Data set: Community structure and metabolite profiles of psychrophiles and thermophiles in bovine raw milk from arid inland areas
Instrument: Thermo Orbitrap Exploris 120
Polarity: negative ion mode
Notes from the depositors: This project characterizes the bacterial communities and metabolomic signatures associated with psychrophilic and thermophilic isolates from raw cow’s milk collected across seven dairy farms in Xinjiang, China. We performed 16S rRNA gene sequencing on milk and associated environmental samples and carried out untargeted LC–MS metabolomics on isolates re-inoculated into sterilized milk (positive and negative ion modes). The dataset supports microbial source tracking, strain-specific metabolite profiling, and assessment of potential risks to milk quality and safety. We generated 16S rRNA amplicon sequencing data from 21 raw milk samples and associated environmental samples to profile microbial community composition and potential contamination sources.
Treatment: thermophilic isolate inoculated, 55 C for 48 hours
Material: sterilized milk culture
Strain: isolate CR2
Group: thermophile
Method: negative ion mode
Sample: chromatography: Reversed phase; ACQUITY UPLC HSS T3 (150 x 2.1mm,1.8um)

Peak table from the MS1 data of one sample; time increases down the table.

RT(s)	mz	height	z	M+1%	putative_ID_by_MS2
362	439.2134	8.0e5	-	-	C26H31O6-
362	437.2683	2.3e6	1	21
362	537.1940	5.9e5	1	30
363	339.1671	4.5e5	1	19
364	517.1265	1.7e6	1	20
364	473.2835	3.6e6	1	31
364	875.4228	6.3e5	1	66
364	703.1353	3.7e5	1	28
365	617.1573	3.9e5	1	22
365	100.9339	1.2e6	-	-
365	381.2322	1.5e6	1	21
366	295.2285	3.9e6	1	22	C18H31O3-
367	499.0725	8.1e5	-	-
368	767.1494	3.5e5	1	27
368	581.1394	4.9e6	1	22
369	497.0754	1.5e6	1	38
369	681.1697	4.8e5	1	28
369	464.1274	2.7e6	-	-
369	100.9339	1.2e6	-	-
369	524.0945	5.6e5	-	-
369	653.2735	2.1e6	1	38	C34H41N2O11-
370	425.2585	9.4e5	1	22
370	269.2128	4.9e5	1	25
370	872.4500	3.5e6	1	54
370	533.1213	1.7e6	1	18
370	882.4794	3.8e5	1	54
371	313.0792	9.6e6	1	23
371	116.9289	1.9e6	-	-
371	100.9339	1.2e6	-	-
371	297.0478	1.1e6	-	-
371	831.1605	4.3e5	1	26
371	869.4744	4.4e5	1	48
371	100.9339	1.3e6	-	-
372	144.9238	6.4e5	-	-
372	745.1826	5.1e5	1	30
372	645.1522	7.3e6	1	25
372	635.1237	3.1e5	1	21
373	469.2847	5.1e5	1	23
373	100.9339	1.2e6	-	-
374	295.1409	2.5e6	1	15
374	249.1353	1.3e6	1	8
374	895.1729	3.9e5	1	36
374	597.1344	4.3e6	1	22
375	559.3131	1.5e6	1	29
375	100.9339	1.3e6	-	-
375	809.1949	5.1e5	1	29
375	381.2652	3.1e5	1	20
375	465.3264	4.0e5	1	34
376	709.1647	7.4e6	1	24
376	781.0951	3.5e5	1	39
376	699.1356	3.1e5	1	29
376	959.1852	4.0e5	1	35
376	293.2129	1.8e6	1	20	C18H29O3-
376	480.3105	1.5e6	-	-
376	135.8951	3.4e5	-	-
376	355.1194	3.1e5	1	25
377	100.9339	1.3e6	-	-
377	403.2035	4.2e5	1	30
377	678.1374	3.4e5	1	26
377	661.1471	4.7e6	1	25
377	666.0616	9.0e5	1	48
378	763.1481	3.4e5	1	32
378	773.1770	7.3e6	1	29
378	873.1024	4.6e5	1	43
378	481.3138	3.9e5	-	-
379	100.9339	1.2e6	-	-
379	447.1372	3.3e6	1	32
380	401.1316	9.9e5	1	32
380	725.1598	3.7e6	1	29
380	920.4503	3.6e6	1	60
380	413.1976	5.5e5	1	29	C24H29O6-
380	930.4793	5.0e5	1	67
380	100.9339	1.4e6	-	-
380	837.1894	6.6e6	1	28
381	269.2491	3.1e5	-	-
381	327.1129	6.3e5	-	-
382	797.2412	5.1e5	1	56
382	535.1338	4.3e5	1	37
382	561.1568	3.2e5	1	46
382	789.1721	2.5e6	1	32
382	843.2464	3.9e5	1	58
383	100.9339	1.4e6	-	-
383	369.1364	3.3e5	1	25
383	873.2069	4.3e5	-	-
384	298.2476	3.3e5	-	-
384	853.1844	2.2e6	1	33
385	599.1467	6.4e5	1	28
385	581.0147	4.6e5	-	-
385	223.0288	5.7e5	-	-
385	937.2191	4.2e5	-	-
386	529.6437	1.6e6	1	13
386	499.6455	4.2e5	-	-
386	527.6483	3.9e5	-	-
386	449.2553	3.8e5	1	31
386	917.1971	1.5e6	-	-
386	853.4794	8.4e5	1	54
386	405.2191	7.4e5	-	-
386	593.3137	4.3e5	-	-
387	507.1042	7.3e5	-	-
387	407.2349	5.0e5	1	30
387	221.1551	6.1e5	1	22
387	645.0282	7.4e5	1	19
387	369.1367	6.0e5	1	24
387	663.1592	5.7e5	1	28
388	981.2094	9.4e5	-	-
388	297.2442	1.5e6	-	-	C18H33O3-
388	540.8916	6.4e5	1	23
388	538.8946	3.7e5	1	25
388	937.1162	3.4e5	1	40
389	475.3439	3.9e5	1	34
389	789.1721	1.4e6	-	-
389	727.1712	4.5e5	1	30
389	485.2765	4.0e5	-	-
389	100.1349	3.2e5	-	-
390	901.2020	6.7e6	1	31
390	709.0407	4.7e5	1	22
391	100.9339	1.0e6	-	-
391	847.4900	6.7e5	1	54
391	965.2145	6.5e6	1	34
391	233.1552	1.8e6	1	17
391	853.1845	1.5e6	-	-
391	791.1829	3.4e5	1	32
391	107.2476	3.2e5	-	-
391	295.2285	8.2e5	-	-
392	967.2211	4.0e5	-	-
392	247.1709	5.6e5	1	22
392	271.2285	4.7e5	-	-
392	855.1935	3.3e5	1	29
393	917.1972	1.6e6	1	46
393	100.9339	1.0e6	-	-
393	543.1372	3.4e5	1	41
393	223.0288	4.5e5	-	-
394	981.2095	1.5e6	1	44
394	339.2909	4.0e5	1	26
394	233.9888	1.2e6	1	13
394	373.0460	3.1e5	1	38
394	419.0516	4.0e5	1	29
395	477.3054	1.1e6	1	29
395	457.2123	8.4e5	1	33
395	199.1708	8.3e5	1	14
395	447.1834	5.8e5	1	32
395	474.2027	5.3e5	1	38
395	853.4795	9.6e5	1	48
395	393.1960	8.3e5	1	22
395	281.2492	5.5e5	-	-
395	411.2069	3.6e5	1	32
395	309.1503	3.3e5	-	-
395	353.2128	1.1e6	1	28
396	371.0666	6.5e5	1	29
396	647.0932	3.1e5	-	-
397	269.2492	1.7e6	1	19
397	503.1277	5.3e5	1	48
397	465.2867	5.1e5	1	27
397	471.3499	4.0e5	1	28
398	475.2897	4.3e5	1	29
398	791.1842	3.4e5	1	25
399	293.2130	7.3e5	1	22
399	855.1961	3.1e5	1	36
400	443.2480	3.8e5	1	42
400	919.2085	3.3e5	1	33
400	423.1823	9.1e5	1	27
400	134.8950	5.4e6	-	-
400	136.8920	1.8e6	-	-
400	135.8951	6.5e5	-	-
401	299.2599	9.8e5	1	23
401	471.3852	7.0e5	1	39
402	403.3072	2.7e6	1	25
402	681.4062	4.8e5	1	39
402	609.3605	6.1e5	1	43
403	165.0412	1.5e7	1	4
403	477.3628	5.9e6	1	27
403	477.3054	2.1e6	1	34
403	166.0407	1.4e6	1	7
403	149.0099	1.2e6	-	-
403	433.1036	9.2e5	1	29
403	387.0980	8.4e5	1	38
403	465.3053	4.2e6	1	28
403	831.4955	2.1e6	1	46
403	647.4329	6.5e5	1	38
403	772.5593	3.8e5	-	-
403	423.0748	3.6e5	1	43
403	393.2789	3.4e5	-	-
403	269.2128	3.1e5	-	-
404	475.3473	6.9e5	1	27
404	619.4225	1.0e6	1	42
404	604.4271	4.9e5	1	39
404	562.4164	3.4e5	-	-
404	834.6175	3.4e5	-	-
405	832.6096	2.0e6	-	-	C45H87NO10P-
405	859.6859	4.0e5	-	-
405	568.3638	3.5e5	-	-
405	680.4436	1.6e6	1	40
405	829.4805	7.0e5	1	55
405	831.6609	5.5e5	1	63
405	858.6246	4.2e5	1	52
405	716.5258	4.1e5	-	-
405	489.3055	3.9e5	1	37
405	857.6772	1.4e6	-	-	SM 42:2;O2, C47H93N2O6P [M+HCOO]-
405	205.1602	5.8e5	-	-
405	677.3712	5.8e5	1	59
405	655.3905	3.6e5	-	-
406	479.3209	1.4e7	1	30
406	369.1597	3.9e6	1	24
406	463.2710	1.2e6	1	32
406	802.5626	1.0e6	1	51
406	353.3068	5.1e5	1	30
406	659.3609	4.7e5	-	-
406	507.2932	3.1e5	-	-
406	424.2136	8.5e5	1	31
406	804.5771	5.8e5	-	-
406	606.4428	2.2e6	1	34
406	588.4322	1.2e6	1	38
406	511.3474	8.5e5	1	33
406	858.6807	8.2e5	-	-
406	545.3289	5.8e5	-	-
406	830.5939	1.7e6	1	53	C44H84NO8P [M+HCOO]-
406	547.3303	1.2e6	1	37	C32H43N4O4-
406	593.3369	1.1e6	1	39	C33H45N4O6-
406	833.6130	9.3e5	-	-
406	467.3209	7.7e5	1	29
406	371.2236	5.6e5	1	24
406	531.4277	4.4e5	1	42
406	823.4691	4.3e5	-	-
407	576.4319	5.6e6	1	36
407	455.2511	2.8e6	-	-	C20H39O11-
407	250.1454	2.4e6	1	16
407	117.9290	1.5e6	-	-
407	395.1871	9.4e5	1	29
407	551.3424	9.4e5	1	36
407	445.2225	5.2e5	-	-
407	592.3693	5.2e5	1	55
407	311.2024	7.1e5	1	24
407	756.3563	5.0e5	1	59
408	604.4271	4.5e5	1	35
408	456.2534	8.9e5	-	-
408	661.3766	2.3e6	1	45
409	626.3868	1.2e6	-	-
409	658.4742	3.8e5	1	41
409	833.5173	3.3e5	1	39
409	694.4578	1.7e6	1	59
409	618.4428	1.4e6	1	36
409	546.4211	1.4e6	1	31
409	796.5361	6.9e5	1	52
410	491.3215	2.8e6	1	33
410	117.9290	2.2e6	-	-
410	421.2633	5.5e5	2	41
410	347.1721	7.1e6	1	22
410	586.4164	3.7e6	1	33
410	301.1668	7.6e5	1	20
410	634.4740	7.2e5	1	31
410	323.1724	4.7e5	-	-
410	574.4169	3.6e5	-	-
410	380.2733	3.2e5	-	-
410	652.4121	3.1e5	-	-
410	337.1437	4.2e5	-	-
410	627.3943	3.2e5	-	-
411	590.4480	1.1e7	1	34	C32H64NO6S-
411	297.2442	1.5e6	-	-
411	831.4963	2.0e6	1	50
411	783.5931	3.1e5	-	-
411	548.4005	3.7e6	1	35
411	673.4830	1.0e6	1	50	PA 34:1, C37H71O8P [M-H]-
412	837.4845	3.7e8	1	49
412	481.3363	3.0e6	1	34
412	733.5047	1.1e6	-	-	PG 33:1, C39H75O10P [M-H]-
412	723.4786	6.0e5	-	-
412	722.4722	5.2e5	2	73
412	861.5515	3.9e5	1	57
412	937.4105	4.8e6	1	73
412	671.4681	1.3e6	1	44	PA 34:2, C37H69O8P [M-H]-
412	609.4055	4.9e5	-	-
412	935.4160	3.6e5	-	-
412	209.3746	3.4e5	-	-
412	787.5510	3.3e5	-	-
412	845.6768	3.2e5	-	-
412	602.4478	5.4e6	1	38
412	755.5614	2.6e6	1	44	PA 40:2, C43H81O8P [M-H]-
412	355.3224	9.1e5	-	-
412	707.4894	6.4e5	1	36
412	647.4694	6.2e5	1	42
412	295.2285	4.8e5	-	-
412	693.4754	4.0e5	-	-
413	397.2602	1.1e6	-	-
413	646.4743	1.0e6	-	-
413	397.1666	7.0e5	-	-
413	395.3900	4.6e5	-	-
413	622.4630	3.7e5	-	-
413	531.1196	3.3e5	-	-
413	410.7989	3.1e5	-	-
413	493.3368	1.8e7	1	29
413	299.2023	6.4e5	-	-
413	570.4214	5.8e5	1	53
413	576.4318	4.7e5	-	-
413	653.1635	4.6e5	-	-
413	496.3368	3.7e5	-	-
413	730.4707	3.3e5	-	-
413	263.2023	3.5e5	-	-
413	523.3319	3.3e5	-	-
414	369.3381	8.6e5	-	-	C23H45O3-
414	723.9819	4.3e5	-	-
414	620.4581	3.5e6	1	39
414	379.1922	3.5e6	1	29	C24H27O4-
414	632.4581	2.6e6	1	36
414	379.2798	9.8e5	-	-
414	405.3047	7.4e5	1	24
414	475.3440	5.7e5	1	34
414	409.2451	3.2e5	-	-
415	588.4321	3.7e7	1	35	C32H62NO6S-
415	590.3143	8.1e5	1	35
415	688.3577	6.6e5	1	41
415	591.4336	5.8e5	-	-
415	605.3207	4.3e5	-	-
416	505.3944	4.9e7	1	32
416	508.3928	6.5e5	-	-
416	749.5342	3.4e5	-	-
416	503.3789	3.3e6	1	35
416	617.4668	2.7e6	-	-
416	787.4697	1.8e6	1	50
416	628.4634	1.3e6	1	42
416	487.3441	5.1e5	1	34
416	507.3540	6.2e5	1	48
416	729.6468	4.1e5	1	31
416	885.5519	3.5e5	-	-
417	689.4581	6.5e5	1	55
417	604.4635	4.2e7	1	39
417	495.3525	7.0e6	1	32
417	704.3890	1.0e6	1	49
417	285.2442	9.8e5	1	16
417	734.5080	5.2e5	-	-
417	539.3562	4.1e5	-	-
417	693.5421	3.2e5	-	-
417	541.3041	4.2e5	1	27
417	519.3734	1.0e6	1	31
418	572.4371	7.8e6	1	35
418	600.4324	3.9e6	1	39
418	708.4738	1.9e6	1	46
418	813.4849	1.8e6	1	56
418	397.2602	5.1e5	-	-
418	405.2687	1.1e6	2	41
418	665.4691	1.0e6	1	43
418	560.4371	6.1e5	-	-
418	337.1881	4.8e5	-	-
418	461.0984	4.0e5	-	-
419	658.4745	1.0e6	1	36
419	639.2021	4.1e5	-	-
419	625.4153	4.9e6	1	41
419	624.4320	9.6e5	-	-
419	690.5031	5.9e5	1	49
419	442.2873	3.5e5	-	-
419	761.4030	3.5e5	-	-
419	634.4740	4.1e6	1	38
419	589.4137	1.4e6	-	-
419	625.3551	1.0e6	1	43
419	371.1564	4.3e5	-	-
419	251.2022	4.2e5	-	-
420	590.4477	4.1e7	1	35	C32H64NO6S-
420	642.4791	3.3e6	1	40
420	690.3735	8.9e5	1	53
420	839.5003	8.3e6	1	49
420	571.3383	7.1e5	-	-
420	577.4160	3.8e5	1	46
421	397.2028	8.8e6	1	27	C24H29O5-
421	584.4372	4.5e6	1	37
421	323.1544	5.8e5	-	-
421	419.3208	4.4e5	-	-
421	580.3409	4.2e5	-	-
421	114.9344	2.0e6	-	-
421	703.4729	7.3e5	1	40
422	722.4906	4.6e6	1	42
422	614.3953	1.5e6	-	-
422	646.4744	9.4e5	-	-
422	569.3873	3.4e5	-	-
422	763.4684	9.2e5	1	51
423	801.4853	7.5e5	1	54
423	602.4478	1.4e7	1	34
423	630.4788	5.1e6	1	40
423	865.5158	3.4e6	1	52
423	614.4472	2.5e6	1	38
423	702.3740	3.7e5	1	47
423	116.9233	3.5e5	-	-
423	612.3792	3.4e5	-	-
423	673.2541	1.1e6	1	58
424	646.3849	4.5e5	-	-
424	618.4787	8.6e7	1	39
424	574.4525	3.8e7	1	36
424	529.2820	4.0e6	1	33
424	765.4729	3.3e6	-	-	PG 36:6, C42H71O10P [M-H]-
424	718.4044	2.8e6	1	45
424	114.9344	2.6e6	-	-
424	674.3767	1.3e6	1	35
424	873.6845	9.0e5	-	-
424	577.4152	8.5e5	1	40
424	633.4928	6.5e5	-	-
424	704.5167	5.1e5	1	33
424	586.4187	4.6e5	-	-
424	447.0651	4.5e5	-	-
424	615.3987	4.5e5	-	-
424	704.3890	4.1e5	-	-
424	771.0994	3.5e5	1	62
424	641.1089	3.4e5	-	-
